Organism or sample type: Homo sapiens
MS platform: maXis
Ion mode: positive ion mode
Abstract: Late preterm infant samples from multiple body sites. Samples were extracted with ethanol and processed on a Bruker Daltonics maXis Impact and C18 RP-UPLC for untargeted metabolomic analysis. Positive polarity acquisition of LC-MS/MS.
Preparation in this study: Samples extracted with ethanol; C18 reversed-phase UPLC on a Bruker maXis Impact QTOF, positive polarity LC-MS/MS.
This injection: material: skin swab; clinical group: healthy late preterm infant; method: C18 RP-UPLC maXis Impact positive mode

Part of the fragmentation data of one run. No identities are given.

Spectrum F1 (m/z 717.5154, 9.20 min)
strong (>30%): 117.093 157.105 175.135 186.126 233.178 331.214 389.256 447.298 505.342 563.385 564.387 621.426 679.470
medium (5-30%): 115.076 157.123 313.202 448.302 622.431

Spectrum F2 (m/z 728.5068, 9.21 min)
strong (>30%): 728.506
weak (<5%): 117.094 175.137 186.124 331.209 337.109 389.256 447.297 505.343 563.383 621.431 679.472 724.978 725.505 725.841 726.174 726.506

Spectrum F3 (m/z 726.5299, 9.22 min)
strong (>30%): 117.092 175.134 186.127 215.149 233.181 313.202 331.214 337.112 389.257 447.298 505.343 563.386 621.420 679.472 723.401 724.408 724.479 724.984

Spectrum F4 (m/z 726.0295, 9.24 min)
strong (>30%): 115.077 117.092 157.121 175.134 186.126 233.181 313.196 337.111 389.257 447.299 505.339 563.386 621.423 622.435 679.467 680.477 723.403 724.479

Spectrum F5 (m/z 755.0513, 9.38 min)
strong (>30%): 99.082 117.093 157.104 175.135 186.127 233.177 313.202 389.255 447.299 505.342 563.382 621.433 679.473 737.511
medium (5-30%): 390.261 448.306 561.363 564.390

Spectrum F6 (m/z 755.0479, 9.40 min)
strong (>30%): 117.093 157.121 175.135 186.125 331.218 389.254 447.299 505.342 563.382 621.429 679.463 737.519
medium (5-30%): 157.106 233.173 313.200 503.324 564.386 680.468

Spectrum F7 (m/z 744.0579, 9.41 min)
strong (>30%): 115.077 117.092 175.135 331.213 389.257 447.298 505.339 563.383 621.428 679.468 737.512
medium (5-30%): 157.107 157.122 186.126 233.176 313.203 371.249 448.303

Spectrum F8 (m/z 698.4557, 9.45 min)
strong (>30%): 698.459
medium (5-30%): 87.047 337.117 384.332 675.958
weak (<5%): 101.059 401.357 675.448

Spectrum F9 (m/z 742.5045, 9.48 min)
strong (>30%): 742.503
medium (5-30%): 115.076 117.093 157.123 175.134 329.195 387.240 389.253 445.282 447.299 503.326 505.339 561.370 563.380 621.430 677.452 679.471 737.515

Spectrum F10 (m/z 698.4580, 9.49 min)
strong (>30%): 698.457
medium (5-30%): 87.045 337.108 384.333 675.454

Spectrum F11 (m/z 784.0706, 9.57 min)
strong (>30%): 117.093 157.125 175.136 186.126 233.176 389.256 447.297 505.342 563.386 621.423 679.475 737.513
medium (5-30%): 157.107 313.205 331.211 506.348 622.427 680.470

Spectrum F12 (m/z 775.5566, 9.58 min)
strong (>30%): 115.077 117.092 175.134 233.178 331.213 389.256 447.298 505.341 563.381 621.426 679.467 737.511
medium (5-30%): 157.105 157.125 313.201 448.301 506.345 680.472

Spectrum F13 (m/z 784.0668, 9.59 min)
strong (>30%): 117.092 157.106 175.134 186.126 233.179 389.253 447.295 505.341 563.381 621.427 679.468 737.513
medium (5-30%): 313.205 337.110 448.301 564.384 622.430 680.472

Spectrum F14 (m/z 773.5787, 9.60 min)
strong (>30%): 115.077 117.093 157.105 157.123 175.135 186.126 233.177 331.213 389.256 447.298 505.343 563.383 621.426 679.468 737.512
medium (5-30%): 313.202 387.240 564.386

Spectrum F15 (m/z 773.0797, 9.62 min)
strong (>30%): 115.077 117.092 157.106 175.135 186.126 233.177 389.255 447.299 505.340 563.383 621.425 679.469 737.509
medium (5-30%): 313.202 331.212 445.282 503.324 561.364

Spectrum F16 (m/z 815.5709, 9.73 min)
strong (>30%): 815.568
weak (<5%): 99.082 117.094 157.106 175.132 186.129 215.149 233.177 331.219 337.100 389.254 447.298 505.335 563.385 621.427 679.466 728.494 737.499

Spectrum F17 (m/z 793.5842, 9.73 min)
strong (>30%): 108.087 115.078 117.092 137.108 175.135 233.177
medium (5-30%): 87.045 99.083 157.125 158.127 166.130 176.135 234.180 291.216 309.228 337.107 367.272 425.316

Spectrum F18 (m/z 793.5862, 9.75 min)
strong (>30%): 108.088 115.077 117.093 137.108 157.124 175.134 233.178
medium (5-30%): 87.047 99.082 118.095 166.130 176.136 195.148 204.158 291.218 309.227 367.277 425.313

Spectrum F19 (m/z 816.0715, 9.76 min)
strong (>30%): 816.069
medium (5-30%): 814.561
weak (<5%): 117.093 157.105 175.134 233.175 337.110 389.260 447.298 448.299 505.343 563.389 621.422 622.431 679.471 680.475 737.510 795.550

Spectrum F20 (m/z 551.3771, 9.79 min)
strong (>30%): 551.375
medium (5-30%): 174.075 203.098 249.058
weak (<5%): 155.080 175.070 204.091 209.029 232.118 247.048 248.055 261.135 289.100 296.263 365.153 412.942 447.295 505.338

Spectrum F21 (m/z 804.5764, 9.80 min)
strong (>30%): 115.076 117.092 157.105 157.124 175.135 186.126 233.177 331.213 389.255 447.297 505.340 563.383 621.425 679.471 737.511 795.554
medium (5-30%): 99.082 313.201

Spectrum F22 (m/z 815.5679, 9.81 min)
strong (>30%): 815.568
weak (<5%): 99.081 117.092 157.105 157.122 175.133 186.126 233.173 331.213 389.257 447.302 505.339 563.382 621.421 679.467 737.509 738.505 795.554

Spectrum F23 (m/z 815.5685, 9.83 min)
strong (>30%): 815.568
weak (<5%): 117.092 157.105 157.123 175.135 186.124 331.216 337.108 389.257 447.299 505.339 563.383 621.424 622.430 679.469 680.476 737.512 795.555

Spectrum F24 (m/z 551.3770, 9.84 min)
strong (>30%): 551.376
medium (5-30%): 174.076 175.070 203.095 249.062 365.147
weak (<5%): 204.095 207.018 209.033 232.115 233.116 251.063 261.135 307.106 389.250 447.293 494.007 539.279

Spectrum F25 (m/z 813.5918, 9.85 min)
strong (>30%): 117.093 157.108 175.135 186.126 215.148 233.174 244.167 337.112 389.255 447.299 505.338 506.338 563.378 621.431 622.424 679.463 737.506 795.550

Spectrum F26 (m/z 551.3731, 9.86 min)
strong (>30%): 551.376
medium (5-30%): 155.081 174.074 203.097 209.037 232.117 247.046 249.067 307.107 481.237 505.334 548.055 549.365
weak (<5%): 296.263 539.280

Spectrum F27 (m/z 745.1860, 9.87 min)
strong (>30%): 745.186
medium (5-30%): 117.092 438.790
weak (<5%): 108.091 157.105 157.126 175.132 190.901 232.108 233.178 337.109 409.268 409.777 438.296 447.293 467.309

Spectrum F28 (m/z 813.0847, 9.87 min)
strong (>30%): 117.091 157.103 157.123 175.132 186.124 215.152 233.176 331.212 337.108 447.296 448.306 505.341 563.383 621.421 679.467 737.510 738.520 795.562

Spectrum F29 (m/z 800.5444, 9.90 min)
strong (>30%): 800.543
medium (5-30%): 99.081 115.076 117.092 175.135 233.177 387.239 389.256 447.297 505.339 563.377 621.428 679.466 737.510 744.851 745.184 745.515 745.851

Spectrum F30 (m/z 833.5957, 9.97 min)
strong (>30%): 115.078 117.092 157.106 157.123 175.133 186.125 233.176 313.203 389.257 447.299 505.339 506.345 563.382 621.423 679.468 737.510 795.554
medium (5-30%): 371.245

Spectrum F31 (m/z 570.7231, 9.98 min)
strong (>30%): 570.721
medium (5-30%): 174.075 175.072
weak (<5%): 117.092 155.082 175.136 203.093 209.034 232.115 233.111 247.043 249.059 251.056 261.139 365.141 447.302 505.341 563.383

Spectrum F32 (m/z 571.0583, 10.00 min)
strong (>30%): 571.058
weak (<5%): 99.082 155.078 174.074 175.069 203.094 204.088 232.115 233.115 249.063 261.128 262.136 305.094 337.112 389.254 447.291 563.380 569.395

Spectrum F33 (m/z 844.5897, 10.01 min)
strong (>30%): 844.588
weak (<5%): 117.092 175.135 186.125 206.141 233.178 389.251 447.294 505.343 506.346 563.381 621.425 679.462 680.458 737.506 738.512 795.558 796.547

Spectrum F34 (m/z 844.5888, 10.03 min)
strong (>30%): 844.588
weak (<5%): 117.092 157.107 157.125 175.133 331.222 337.109 387.240 389.254 447.299 505.336 506.343 563.384 621.428 679.466 737.510 795.546 843.078

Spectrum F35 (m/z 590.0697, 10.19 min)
strong (>30%): 590.070
weak (<5%): 99.082 155.081 174.071 175.069 203.096 204.093 232.117 247.051 249.064 261.137 389.254 423.188 438.291 447.299 503.330 505.339 563.376

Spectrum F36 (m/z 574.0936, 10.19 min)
strong (>30%): 87.046 99.082 108.088 115.077 117.092 137.107 157.124 175.134 233.177 389.253 429.288 447.296 448.303 505.335 563.380
medium (5-30%): 166.129 331.212 445.281

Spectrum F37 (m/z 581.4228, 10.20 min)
strong (>30%): 117.092 313.201 331.212 351.230 371.245 380.249 380.753 389.254 409.269 438.292 447.295 467.311 496.333 496.832 505.336 579.353
medium (5-30%): 186.126 467.815

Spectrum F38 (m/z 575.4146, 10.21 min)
strong (>30%): 87.045 99.082 108.087 115.076 117.092 137.107 157.124 166.129 175.136 233.179 389.258 447.296 505.341 563.382 575.419
medium (5-30%): 331.215 390.257 429.287

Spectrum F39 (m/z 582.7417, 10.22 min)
strong (>30%): 117.092 175.136 313.202 331.214 351.231 371.244 380.250 380.753 389.255 409.271 438.292 438.793 447.296 467.310 496.336 496.834 505.340 563.382

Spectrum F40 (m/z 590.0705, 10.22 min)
strong (>30%): 590.070
weak (<5%): 117.093 155.076 174.073 203.094 232.115 233.113 249.066 313.202 365.149 380.253 389.263 438.297 447.299 467.309 481.229 505.334 563.381

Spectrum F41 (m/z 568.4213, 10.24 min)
strong (>30%): 87.045 99.082 115.076 117.092 175.135
medium (5-30%): 59.053 79.064 97.067 101.098 108.088 157.123 233.175 251.184 282.276 291.222 310.311 367.264 411.360

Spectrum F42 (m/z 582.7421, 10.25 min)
strong (>30%): 117.092 175.136 313.202 351.228 380.250 380.751 389.256 409.268 409.768 438.292 438.792 447.296 467.312 496.331 505.336 563.379
medium (5-30%): 371.242 525.856

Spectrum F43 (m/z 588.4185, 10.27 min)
strong (>30%): 117.092 154.058 155.078 174.073 175.072 203.093 232.114 233.114 261.135 262.132 409.274 447.300 505.341 558.023
medium (5-30%): 175.135 204.090 365.159 563.394

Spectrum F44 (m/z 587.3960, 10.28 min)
strong (>30%): 115.076 117.091 155.080 174.073 175.072 175.134 203.095 232.111 233.114 249.062 261.137 371.241 389.256 429.284 438.287 447.299 505.338 558.020

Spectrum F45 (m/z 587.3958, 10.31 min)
strong (>30%): 117.093 155.080 175.133 203.096 204.092 389.261 558.021
medium (5-30%): 99.080 157.121 174.071 209.034 232.115 233.177 249.068 261.138 447.309 448.301 505.340

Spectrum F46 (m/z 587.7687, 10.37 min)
strong (>30%): 117.092 175.135
medium (5-30%): 59.051 87.044 99.082 101.096 108.088 115.076 137.108 157.122 174.073 232.112 233.178 447.294 558.019 586.048
weak (<5%): 118.097 559.008

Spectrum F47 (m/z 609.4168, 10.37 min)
strong (>30%): 609.416
weak (<5%): 117.092 174.076 175.136 203.091 204.093 232.113 261.138 307.102 331.212 380.247 389.256 409.268 438.290 447.296 503.324 505.333 563.380

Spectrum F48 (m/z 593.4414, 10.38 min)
strong (>30%): 87.046 99.082 108.087 115.078 117.093 137.107 157.122 166.130 175.135 233.176 389.252 447.300 505.340 563.381 590.075 590.405 590.733
medium (5-30%): 448.301

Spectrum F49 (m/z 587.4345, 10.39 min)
strong (>30%): 87.046 99.081 117.093 157.125 175.134
medium (5-30%): 59.053 79.067 88.048 108.087 115.076 116.079 118.097 176.137 233.178 251.187 291.223 337.110 558.018

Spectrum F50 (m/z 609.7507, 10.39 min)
strong (>30%): 609.751
weak (<5%): 115.075 117.093 174.072 175.072 175.134 203.096 204.092 232.115 249.067 331.215 389.257 438.290 447.296 467.313 496.329 505.342 563.383

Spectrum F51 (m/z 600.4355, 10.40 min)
strong (>30%): 117.092 313.201 351.228 380.250 389.253 409.273 438.294 438.793 447.297 467.314 496.330 505.340 525.358 563.380
medium (5-30%): 186.125 342.223 409.772 496.836

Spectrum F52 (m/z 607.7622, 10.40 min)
strong (>30%): 117.092 155.080 174.074 175.072 203.095 232.115 249.066 261.136 307.109 351.226 380.254 389.252 409.269 447.301 467.314 505.336 563.381 564.380

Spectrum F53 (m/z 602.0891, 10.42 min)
strong (>30%): 117.092 175.135 313.199 351.228 380.249 389.254 409.271 409.772 438.292 438.794 447.295 467.312 496.331 505.336 525.360 563.380
medium (5-30%): 371.243 496.835

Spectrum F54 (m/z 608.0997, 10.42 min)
strong (>30%): 117.092 155.079 174.074 203.095 232.115 261.137 365.148 371.240 380.250 389.257 409.265 438.293 447.298 563.381
medium (5-30%): 175.132 467.316 467.813 505.337

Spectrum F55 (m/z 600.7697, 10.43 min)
strong (>30%): 117.092 313.203 331.211 351.227 371.246 380.248 389.253 409.270 409.769 438.291 438.795 447.296 467.311 467.817 496.335 505.338 525.353 563.378

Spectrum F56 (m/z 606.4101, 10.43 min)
strong (>30%): 117.092 155.080 174.074 203.093 204.092 232.115 233.113 261.140 351.231 380.246 389.255 409.271 409.772 438.790 447.298 467.309 505.338 563.383

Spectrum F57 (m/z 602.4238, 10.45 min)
strong (>30%): 117.092 175.134 313.201 331.211 351.227 371.246 380.249 389.253 409.271 409.772 438.293 438.796 447.297 467.312 467.813 496.333 505.339 563.385

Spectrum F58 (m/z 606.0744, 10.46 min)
strong (>30%): 117.091 175.136 203.096 261.135 380.250 380.752 389.255 409.270 409.770 438.293 438.793 447.296 467.316 467.818 496.333 496.833 505.340 563.383

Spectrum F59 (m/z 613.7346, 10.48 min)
strong (>30%): 610.087 610.421 610.755
medium (5-30%): 117.094 249.064 389.252 505.344 609.755 611.087 611.414
weak (<5%): 115.078 174.073 175.134 232.118 365.150 447.295 563.383 611.886

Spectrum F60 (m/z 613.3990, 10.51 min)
strong (>30%): 609.749 610.084 610.418
medium (5-30%): 117.093 610.753
weak (<5%): 108.087 115.077 157.121 174.070 203.091 233.179 261.135 447.298 505.339 563.378 609.415 610.170 611.097

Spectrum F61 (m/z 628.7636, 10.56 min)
strong (>30%): 628.763
weak (<5%): 117.094 174.073 175.132 203.095 232.115 249.069 286.884 371.239 380.246 438.292 447.293 467.812 496.332 505.334 563.377 621.424 625.042

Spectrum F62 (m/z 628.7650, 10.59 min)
strong (>30%): 628.764
weak (<5%): 117.092 157.122 174.070 186.125 203.095 232.115 371.248 380.249 389.255 409.270 438.292 438.790 447.295 467.317 505.336 563.384 621.430

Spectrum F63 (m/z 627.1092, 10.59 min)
strong (>30%): 624.038
medium (5-30%): 174.074 203.096 204.092 232.116 351.225 380.248 389.255 409.268 438.291 447.297 496.836 505.338 542.018 563.384 621.422 623.033 625.038

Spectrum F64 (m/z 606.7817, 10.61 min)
strong (>30%): 87.045 99.083 117.092 157.122 175.134 233.178
medium (5-30%): 79.067 108.088 115.076 118.097 137.107 176.140 193.144 203.096 234.181 291.220
weak (<5%): 158.127

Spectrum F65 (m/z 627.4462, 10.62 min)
strong (>30%): 624.039
medium (5-30%): 117.091 155.078 174.073 203.096 232.116 261.134 380.249 389.255 409.276 438.292 447.297 467.312 505.339 542.017 563.381 621.425 625.044

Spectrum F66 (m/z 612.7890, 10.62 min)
strong (>30%): 87.046 99.081 108.087 115.076 117.092 137.109 157.124 175.133 233.174 389.255 447.298 505.339 563.383 609.411 609.750
medium (5-30%): 166.129 291.220 610.083

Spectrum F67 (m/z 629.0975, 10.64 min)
strong (>30%): 629.098
weak (<5%): 155.080 174.074 203.094 232.115 233.115 249.064 371.243 380.249 389.254 409.273 438.290 447.293 467.313 496.334 505.338 563.380 621.424

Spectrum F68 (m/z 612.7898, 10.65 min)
strong (>30%): 87.045 108.086 115.076 117.092 137.108 157.122 166.129 175.134 389.253 447.296 505.338 563.380
medium (5-30%): 99.081 195.149 233.174 313.200 371.244 506.341

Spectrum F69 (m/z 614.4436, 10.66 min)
strong (>30%): 87.046 99.081 108.088 115.077 117.093 137.108 157.123 166.129 175.134 233.177 389.254 447.296 505.339 563.380
medium (5-30%): 195.148 371.242 429.286 448.300

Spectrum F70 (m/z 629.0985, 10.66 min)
strong (>30%): 629.098
weak (<5%): 117.092 174.074 203.093 232.117 351.226 380.252 389.255 409.273 438.292 447.294 467.314 496.334 505.341 525.354 563.384 621.423 622.426

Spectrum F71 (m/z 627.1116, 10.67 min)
strong (>30%): 624.038
medium (5-30%): 117.092 155.081 174.073 175.135 203.095 232.115 389.255 409.270 438.293 447.296 496.334 505.341 563.385 621.427 622.432 623.035 625.039

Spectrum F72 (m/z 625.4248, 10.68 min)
strong (>30%): 622.033
medium (5-30%): 540.010 623.036
weak (<5%): 393.974 455.991 476.000 477.994 541.014 558.021

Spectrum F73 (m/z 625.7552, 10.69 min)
strong (>30%): 622.033 623.036
medium (5-30%): 477.992 540.009 541.011 558.019 624.037
weak (<5%): 389.257 393.973 413.983 415.974 447.298 455.989 475.997 478.995 505.337 559.021 563.378

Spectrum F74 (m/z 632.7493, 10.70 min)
strong (>30%): 629.098 629.432 629.766
medium (5-30%): 630.101 630.437
weak (<5%): 621.421 628.763
